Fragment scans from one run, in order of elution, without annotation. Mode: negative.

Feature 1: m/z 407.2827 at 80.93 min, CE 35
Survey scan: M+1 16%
329.3370, 876
343.3917, 1810
361.3776, 620
389.4163, 9999

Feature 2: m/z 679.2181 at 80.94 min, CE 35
192.9273, 456
415.3259, 409
427.2524, 312
441.2820, 2812
471.3451, 741
485.1982, 464
501.2977, 544
513.1498, 387
515.1451, 989
632.8434, 535
635.3544, 9999

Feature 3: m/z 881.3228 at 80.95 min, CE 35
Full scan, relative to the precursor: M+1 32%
326.2859, 2412
327.2644, 2573
365.0601, 5146
413.4116, 1278
484.9150, 2352
497.1780, 6264
567.3206, 1872
587.3592, 7973
605.2875, 6396
639.2871, 1772
664.5769, 1664
706.3668, 6186
707.6191, 4853
721.4623, 1842
735.5927, 2705
743.6284, 6918
749.7224, 2201
751.4363, 5717
767.2077, 9999
769.1230, 4707
793.0910, 2585
817.5836, 2448
835.2028, 2119
836.3996, 8642
837.5884, 5331
843.1223, 1620
852.3440, 2580
862.8757, 2051
872.5798, 1074

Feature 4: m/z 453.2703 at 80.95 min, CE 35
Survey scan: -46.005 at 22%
407.3420, 9999
434.9084, 841

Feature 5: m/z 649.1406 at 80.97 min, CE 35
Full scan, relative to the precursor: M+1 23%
370.9731, 446
459.4474, 337
501.3945, 415
577.3447, 461
588.7143, 319
602.2270, 612
603.0778, 868
605.1854, 9999
608.2061, 624

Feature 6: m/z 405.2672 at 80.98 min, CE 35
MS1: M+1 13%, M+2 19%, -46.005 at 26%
341.3827, 3044
359.2849, 9999
361.1861, 701
387.3918, 3816

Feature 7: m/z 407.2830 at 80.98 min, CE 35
329.3470, 334
343.3752, 1649
361.2452, 746
389.3511, 9999

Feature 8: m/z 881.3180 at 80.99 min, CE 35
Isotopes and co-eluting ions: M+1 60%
321.1813, 731
587.0345, 9999
605.5540, 959
609.6060, 862
616.5079, 2873
631.7166, 470
655.5440, 5746
663.4931, 1135
699.9844, 1300
743.5661, 1704
753.7715, 2013
801.0282, 1169
819.3879, 1211
821.8673, 2435
836.2656, 2093
837.3933, 9696
844.8683, 6576
847.3885, 1039
852.6845, 1038
862.7593, 4668
877.1390, 2995

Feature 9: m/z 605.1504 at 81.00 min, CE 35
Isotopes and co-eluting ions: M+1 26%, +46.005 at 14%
269.1520, 9999
455.2952, 429
473.1570, 1761
545.2675, 3733
563.2947, 6933
587.3013, 642

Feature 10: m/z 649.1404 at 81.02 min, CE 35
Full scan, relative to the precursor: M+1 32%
327.1443, 495
353.1962, 356
569.2567, 420
581.3666, 1096
588.4564, 515
605.1882, 9999
605.8030, 311
610.6201, 314
630.7885, 456
631.4371, 319
633.8233, 498

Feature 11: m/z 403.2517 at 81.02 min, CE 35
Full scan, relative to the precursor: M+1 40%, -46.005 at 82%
341.3303, 3156
359.2469, 9999
387.2801, 4221

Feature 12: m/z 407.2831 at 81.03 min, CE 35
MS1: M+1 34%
329.3145, 433
343.3812, 1581
361.3637, 521
389.3083, 9999

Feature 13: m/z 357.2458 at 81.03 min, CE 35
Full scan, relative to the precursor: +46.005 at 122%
187.1193, 337
201.0425, 355
229.2296, 472
243.1737, 419
271.2737, 365
285.2984, 552
293.0969, 778
297.2288, 1181
299.3251, 345
323.2021, 1378
339.3310, 9999
341.2935, 1069

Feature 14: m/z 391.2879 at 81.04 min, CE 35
333.3430, 328
345.1680, 9999
373.2325, 1586

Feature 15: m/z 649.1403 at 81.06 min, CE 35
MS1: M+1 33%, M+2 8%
323.3846, 308
529.2410, 1160
601.5637, 339
605.2433, 9999
630.3351, 305
631.3547, 624
633.1512, 355

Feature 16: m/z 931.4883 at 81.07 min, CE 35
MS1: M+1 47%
335.3032, 7153
603.6050, 3183
643.5392, 4239
648.2209, 4418
691.5227, 9461
830.7471, 5938
858.9214, 5209
871.1379, 9999
873.7742, 6987
910.8254, 5696
914.6476, 2458

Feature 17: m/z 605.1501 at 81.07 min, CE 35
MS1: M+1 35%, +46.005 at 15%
269.0900, 9999
311.2645, 591
455.0748, 434
473.2845, 4660
545.1113, 2756
558.1664, 567
562.7009, 771
563.3932, 6127
582.8599, 456

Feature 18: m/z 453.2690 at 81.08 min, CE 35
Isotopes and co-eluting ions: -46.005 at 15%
407.3575, 9999
435.1548, 664

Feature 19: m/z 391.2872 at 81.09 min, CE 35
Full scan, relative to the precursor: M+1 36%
345.1887, 9999
373.0475, 1002
373.6669, 964

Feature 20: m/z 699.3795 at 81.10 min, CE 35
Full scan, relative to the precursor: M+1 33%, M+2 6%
397.1387, 424
653.2972, 9999

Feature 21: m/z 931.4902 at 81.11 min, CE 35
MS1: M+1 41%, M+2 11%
551.5086, 2507
585.9758, 2037
589.3359, 779
737.5083, 2405
748.3800, 2502
839.3672, 1178
842.7113, 9999
851.7330, 845
869.4885, 5468
871.7881, 4763
873.6802, 3542
880.7551, 1587
889.0156, 4001
895.6625, 5703
913.4023, 5375
914.4567, 778

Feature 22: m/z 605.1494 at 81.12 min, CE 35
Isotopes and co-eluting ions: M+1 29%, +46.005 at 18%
269.0746, 9999
311.0623, 865
443.2228, 1450
455.3392, 748
473.2579, 3918
545.2828, 5029
563.3039, 8539

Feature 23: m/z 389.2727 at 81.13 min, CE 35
171.2149, 447
205.0369, 319
343.2158, 1584
345.1600, 536
371.3018, 9999
372.3706, 1379
373.3525, 1457

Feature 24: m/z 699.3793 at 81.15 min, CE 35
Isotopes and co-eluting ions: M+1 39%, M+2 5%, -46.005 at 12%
397.1437, 1020
653.1826, 9999
681.0851, 583

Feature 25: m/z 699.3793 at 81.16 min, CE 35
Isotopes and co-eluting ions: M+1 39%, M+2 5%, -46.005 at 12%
293.1849, 318
390.2484, 541
396.8654, 335
419.2257, 330
443.3712, 371
445.3549, 474
466.9219, 580
519.1870, 778
546.6288, 577
601.6352, 627
608.2328, 963
615.8506, 365
640.4808, 560
653.3510, 3652
654.3244, 9999
670.3918, 639

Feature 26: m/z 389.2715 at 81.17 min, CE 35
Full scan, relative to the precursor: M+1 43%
205.1505, 423
227.1864, 309
325.2490, 418
343.2871, 1328
371.3032, 9999
373.3322, 1288

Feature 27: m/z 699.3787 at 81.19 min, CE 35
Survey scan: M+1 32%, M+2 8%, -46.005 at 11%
235.1418, 315
415.1407, 530
425.4079, 677
463.4085, 813
640.9662, 461
652.6785, 879
653.3481, 9999
655.2801, 595
667.5405, 387
680.9809, 659

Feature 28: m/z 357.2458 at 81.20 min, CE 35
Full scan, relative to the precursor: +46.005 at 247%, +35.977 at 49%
229.1465, 372
257.2321, 352
297.3242, 1460
299.3382, 525
311.2334, 348
315.3827, 355
323.3327, 2182
339.2640, 9999
341.3263, 1260

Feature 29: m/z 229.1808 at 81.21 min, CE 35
111.0168, 422
112.8407, 316
129.0058, 307
154.8990, 647
157.0946, 912
167.1034, 2163
169.0634, 644
171.1740, 6396
174.0649, 884
174.9483, 435
183.1534, 3491
185.0829, 2121
193.2188, 1103
196.8832, 355
200.9112, 549
209.1460, 4182
210.9418, 9999
213.0992, 424

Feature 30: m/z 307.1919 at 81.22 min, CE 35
162.9651, 447
209.1053, 1559
245.1867, 1004
263.0433, 458
278.9543, 541
289.2785, 9999

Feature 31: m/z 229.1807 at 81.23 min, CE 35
75.0345, 320
137.1228, 339
157.1117, 881
159.1473, 700
167.1144, 1420
168.9057, 851
171.0236, 8295
174.1476, 2054
181.0577, 713
185.1620, 2766
191.0330, 387
193.1136, 724
198.0216, 417
209.1019, 6357
210.9904, 9999
212.9462, 1110

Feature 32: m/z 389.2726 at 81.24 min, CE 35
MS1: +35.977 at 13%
205.0853, 539
343.1586, 810
371.2874, 9999
372.3409, 1322
373.4003, 1327

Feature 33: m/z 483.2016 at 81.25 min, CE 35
168.7887, 490
201.0804, 1048
243.2987, 1312
274.1141, 1006
303.1632, 845
313.1434, 578
332.1832, 999
335.1573, 3420
349.2128, 467
366.2861, 621
372.3687, 599
375.1931, 601
381.3714, 1615
385.3797, 2807
391.3901, 425
396.9780, 475
399.1038, 984
409.2847, 973
412.1920, 536
419.3631, 1246
425.3728, 3452
436.9882, 1608
438.2398, 535
439.5125, 8715
447.1364, 4360
460.7650, 623
461.4547, 405
463.2037, 2473
464.2564, 555
465.5430, 9999

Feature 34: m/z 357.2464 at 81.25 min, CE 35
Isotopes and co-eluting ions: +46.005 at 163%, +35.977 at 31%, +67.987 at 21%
201.1630, 367
215.1405, 371
229.2233, 337
243.1655, 428
255.2438, 335
271.1952, 338
273.2720, 311
285.2446, 699
299.3067, 315
313.2948, 345
323.2692, 1152
339.2319, 9999
341.2865, 1117

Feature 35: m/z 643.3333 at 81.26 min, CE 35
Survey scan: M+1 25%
235.2202, 1413
249.0689, 9999
252.9812, 665
269.2835, 1782
315.0059, 326
329.0602, 306
349.0757, 1406
367.1660, 781
445.6617, 553
468.9894, 1036
491.3621, 658
542.9507, 1968
545.2779, 3859
546.3568, 4563
565.1623, 376
566.3404, 1462
567.4707, 1636
568.8165, 1014
583.8093, 734
585.2321, 445
596.5688, 1633
597.5842, 1369
599.4532, 420
601.5831, 979
605.0129, 1459
607.6961, 1681
611.3027, 1489
615.5680, 1633
622.1219, 1323
625.2822, 8837
626.8788, 1131

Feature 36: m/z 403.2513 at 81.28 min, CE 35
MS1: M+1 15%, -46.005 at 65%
152.9348, 406
229.1482, 675
339.3159, 7690
341.3363, 456
349.2793, 314
357.2613, 9999
384.4528, 714
385.3102, 4170
387.4271, 2138
388.2167, 859

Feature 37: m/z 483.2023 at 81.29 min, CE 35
171.0363, 347
188.9419, 703
201.1265, 2330
238.1471, 1976
241.2504, 1071
255.2797, 9999
261.1255, 2096
279.3080, 997
291.3396, 707
299.0928, 1252
329.2690, 1243
331.0398, 495
335.2659, 9501
349.1436, 585
381.1571, 1052
383.3172, 970
393.3889, 1777
397.1393, 1442
399.3832, 1233
403.2187, 1163
404.2069, 346
409.3648, 2130
423.2038, 4255
425.2743, 4865
437.0044, 8813
439.3593, 6288
443.0814, 495
447.2816, 2898
448.3200, 555
449.1404, 346
451.3058, 2807
455.3909, 1073
463.2113, 2805
464.4699, 3774
465.2232, 1102
465.8268, 1257

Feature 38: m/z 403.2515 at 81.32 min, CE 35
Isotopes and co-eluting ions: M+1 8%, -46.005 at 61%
313.3340, 418
321.2922, 595
339.3027, 9726
343.3082, 322
357.2598, 9999
359.3129, 725
385.3604, 2986
389.0491, 316

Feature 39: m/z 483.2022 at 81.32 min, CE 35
152.9340, 961
208.9513, 724
228.1116, 621
236.9343, 1197
255.1931, 9394
266.9533, 1248
277.2003, 1246
299.3330, 809
309.1758, 785
311.1241, 3154
322.0813, 728
335.0773, 4057
335.7022, 1662
345.2665, 1841
359.2054, 724
361.7706, 1418
377.6842, 1760
381.2269, 702
383.3751, 672
385.1736, 2281
399.1801, 1207
400.0042, 675
409.4172, 4221
411.4245, 1997
413.1234, 3781
420.8700, 1848
421.5159, 4179
423.2826, 1380
437.2763, 6659
439.2386, 5053
448.4048, 674
453.2235, 1865
455.9413, 1175
460.9265, 2881
463.1299, 2162
465.4636, 9999

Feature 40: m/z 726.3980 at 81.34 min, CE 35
214.7753, 308
416.6545, 1446
469.4656, 708
475.4194, 337
531.2141, 6786
532.2230, 9999
533.2377, 447
553.4355, 574
594.2159, 365
639.7376, 620
658.2598, 367
663.8361, 1883
669.5796, 1211
679.7018, 4118
680.3607, 6694
683.7672, 412
691.1393, 306
698.0096, 1123
708.2488, 1933

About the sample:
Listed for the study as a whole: Petroselinum crispum, blank sample
Mass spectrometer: LTQ-FT (Thermo Fisher Scientific)
This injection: treatment: cultivation shelf grown; cultivar: Paramount; organism: Petroselinum crispum
Title: LC-MS analysis of parsley
Repository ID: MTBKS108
